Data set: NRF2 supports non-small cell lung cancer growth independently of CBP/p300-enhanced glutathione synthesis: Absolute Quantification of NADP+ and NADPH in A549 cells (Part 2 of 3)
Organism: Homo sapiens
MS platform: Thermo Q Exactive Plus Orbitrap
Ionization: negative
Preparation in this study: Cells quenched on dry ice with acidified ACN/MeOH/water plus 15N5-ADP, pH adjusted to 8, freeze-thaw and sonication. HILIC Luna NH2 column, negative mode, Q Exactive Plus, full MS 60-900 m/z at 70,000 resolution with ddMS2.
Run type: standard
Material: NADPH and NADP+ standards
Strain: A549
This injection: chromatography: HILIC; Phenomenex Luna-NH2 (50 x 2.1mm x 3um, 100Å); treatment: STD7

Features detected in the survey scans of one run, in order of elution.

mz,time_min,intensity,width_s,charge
118.970,0.70,3.1e4,6,-
224.993,0.71,2.1e5,9,-
614.985,0.71,1.8e5,5,-
188.972,0.71,1.7e5,7,-
178.985,0.71,1.7e5,6,-
158.046,0.71,1.3e5,8,-
78.919,0.71,9.4e4,15,-
301.011,0.71,8.8e4,15,-
720.949,0.71,8.0e4,10,-
524.983,0.71,6.5e4,5,-
600.953,0.71,6.5e4,3,-
480.957,0.71,5.7e4,3,-
603.961,0.71,5.7e4,3,-
559.951,0.71,5.0e4,3,-
186.113,0.71,4.2e4,10,-
597.946,0.71,3.4e4,4,-
98.025,0.71,3.1e4,12,-
584.951,0.71,2.7e4,2,-
83.025,0.71,8.6e5,3,-
532.982,0.71,3.1e5,3,-
638.946,0.71,1.4e5,4,-
181.992,0.71,1.1e5,7,-
169.015,0.71,5.0e4,3,-
714.932,0.71,4.4e4,3,-
641.954,0.71,4.3e4,3,-
201.979,0.71,3.7e4,4,-
96.009,0.71,3.5e4,3,-
167.072,0.71,3.4e4,3,-
73.030,0.72,6.1e5,4,-
96.976,0.72,1.6e5,41,-
644.963,0.72,1.3e5,20,-
662.907,0.72,5.1e4,3,-
173.082,0.72,3.6e4,6,-
172.096,0.72,3.9e5,3,-
621.002,0.72,1.8e5,11,-
82.954,0.72,1.4e5,9,-
184.010,0.72,7.3e4,10,-
485.313,0.72,6.1e4,5,-
615.989,0.72,3.6e4,2,-
202.135,0.72,3.0e4,8,-
194.082,0.72,2.8e4,4,-
83.025,0.73,7.5e5,4,-
157.054,0.73,9.0e4,10,-
696.988,0.73,5.1e4,6,-
304.141,0.73,3.3e4,14,-
171.031,0.73,2.7e4,3,-
84.951,0.74,6.0e4,8,-
110.976,0.74,6.0e4,6,-
622.005,0.74,4.0e4,7,-
147.066,0.74,3.9e4,6,-
75.009,0.74,3.5e4,7,-
213.056,0.74,1.1e5,5,-
172.072,0.74,5.8e4,2,-
134.895,0.74,2.9e4,3,-
194.956,0.74,2.6e4,4,-
188.036,0.75,5.1e4,26,-
574.939,0.75,3.2e4,3,-
128.010,0.75,3.0e4,15,-
802.952,0.76,4.2e4,6,-
311.099,0.76,2.7e4,4,-
172.107,0.77,4.5e4,3,-
119.035,0.77,4.1e4,21,-
101.061,0.77,4.4e4,12,-
726.966,0.78,6.6e4,13,-
216.974,0.78,4.1e4,6,-
703.004,0.78,3.3e4,4,-
165.041,0.78,3.2e4,9,-
884.954,0.78,2.8e4,3,-
235.953,0.78,1.7e5,16,-
172.104,0.78,7.4e4,11,-
261.186,0.78,3.7e4,29,-
286.104,0.78,3.0e4,4,-
656.944,0.79,4.3e4,6,-
62.986,0.79,4.1e4,11,-
202.030,0.79,3.7e4,3,-
161.046,0.79,2.8e4,6,-
203.030,0.79,2.8e4,4,-
253.217,0.79,2.6e4,3,-
177.056,0.79,2.6e4,3,-
172.096,0.79,4.5e5,6,-
61.021,0.79,8.5e4,2,-
144.046,0.79,6.5e4,16,-
146.966,0.79,4.5e4,13,-
668.925,0.80,3.8e4,11,-
253.075,0.80,3.7e4,27,-
659.952,0.80,3.0e4,4,-
531.000,0.80,2.8e4,12,-
305.082,0.80,2.0e5,11,1
61.021,0.81,8.3e4,1,-
209.934,0.81,5.2e4,24,-
156.064,0.81,4.6e4,3,-
690.972,0.81,3.4e4,4,-
157.944,0.81,3.4e4,14,-
750.929,0.81,2.6e4,4,-
172.082,0.81,5.7e5,8,-
117.056,0.81,3.1e4,7,-
155.002,0.82,2.1e5,9,-
387.027,0.82,1.2e5,23,-
200.110,0.82,4.7e4,9,-
546.019,0.82,3.6e4,13,-
243.187,0.82,3.4e4,3,-
217.995,0.82,3.0e4,3,-
310.956,0.82,2.9e4,8,-
174.059,0.82,2.8e4,9,-
236.166,0.82,2.8e4,5,-
277.131,0.82,3.5e4,16,-
143.992,0.82,3.2e4,9,-
215.995,0.82,2.7e4,5,-
249.038,0.82,2.7e4,4,-
706.918,0.82,2.6e4,4,-
565.968,0.83,4.6e4,13,-
109.041,0.83,3.4e4,27,-
627.922,0.83,3.1e4,3,-
665.917,0.83,2.7e4,3,-
172.081,0.83,5.0e5,8,-
435.276,0.83,3.1e4,2,-
584.950,0.84,2.9e4,3,-
172.081,0.85,5.2e5,9,-
627.019,0.85,6.7e4,11,-
94.981,0.85,7.7e5,4,-
313.931,0.85,4.9e4,9,-
808.970,0.85,3.5e4,6,-
114.934,0.85,2.9e4,12,-
155.947,0.87,6.8e5,2,-
73.030,0.87,6.0e5,6,-
159.093,0.87,3.3e4,7,-
172.096,0.87,5.1e5,14,-
76.970,0.87,2.8e5,5,-
597.947,0.87,4.4e4,3,-
217.034,0.87,3.6e4,10,-
201.031,0.87,2.7e4,3,-
469.029,0.88,5.9e4,15,-
274.060,0.88,4.2e4,12,-
194.082,0.88,3.0e4,5,-
221.155,0.88,4.0e4,28,-
577.950,0.88,3.7e4,5,-
155.947,0.89,7.0e5,6,-
124.002,0.89,2.1e5,24,-
427.019,0.89,7.6e4,27,-
71.014,0.89,3.9e4,24,-
217.026,0.89,3.7e4,7,-
306.027,0.89,3.5e4,5,-
66.012,0.89,3.1e4,17,-
141.012,0.89,3.9e5,14,-
61.021,0.89,1.0e5,6,-
241.217,0.89,4.3e4,26,-
216.970,0.89,3.6e4,8,-
193.054,0.90,1.6e5,68,-
157.054,0.90,9.6e4,4,-
286.912,0.90,6.4e4,32,-
254.167,0.90,4.7e4,32,-
119.062,0.90,4.4e4,36,-
606.969,0.90,4.3e4,3,-
808.969,0.90,2.6e4,3,-
76.970,0.90,3.3e5,2,-
192.911,0.90,4.4e4,15,-
248.080,0.90,4.0e4,14,-
732.984,0.90,3.9e4,15,-
216.982,0.90,3.8e4,1,-
592.938,0.90,3.7e4,18,-
207.070,0.91,2.0e5,30,-
568.977,0.91,1.5e5,27,-
229.050,0.91,7.4e4,5,-
312.172,0.91,5.2e4,16,-
390.255,0.91,2.8e4,3,-
93.035,0.91,2.7e4,9,-
136.937,0.91,5.5e5,65,-
202.030,0.91,4.9e4,2,-
219.175,0.91,3.9e4,12,-
690.972,0.91,3.7e4,13,-
229.154,0.91,3.3e4,11,-
460.988,0.91,2.8e4,3,-
159.093,0.91,2.7e4,6,-
76.970,0.93,3.4e5,1,-
668.926,0.93,2.7e4,3,-
73.030,0.94,6.2e5,4,-
172.071,0.94,6.9e4,7,-
141.005,0.94,5.2e4,13,-
172.107,0.94,4.0e4,5,-
216.981,0.94,4.0e4,3,-
365.267,0.94,3.0e4,6,-
234.928,0.94,2.9e4,5,-
172.121,0.94,2.7e4,5,-
94.981,0.95,8.4e5,4,-
297.243,0.95,4.7e4,20,-
608.970,0.95,4.6e4,12,-
352.929,0.95,2.9e4,11,-
603.961,0.95,2.7e4,6,-
345.016,0.96,1.1e5,25,-
281.249,0.96,1.0e5,20,-
61.021,0.96,9.9e4,1,-
269.248,0.96,4.5e4,15,-
199.107,0.96,4.1e4,22,-
600.953,0.96,3.2e4,2,-
196.903,0.96,3.2e4,10,-
480.957,0.96,3.1e4,8,-
273.883,0.96,2.9e4,8,-
204.983,0.96,2.7e4,4,-
141.013,0.96,4.2e5,10,-
172.067,0.96,5.8e4,4,-
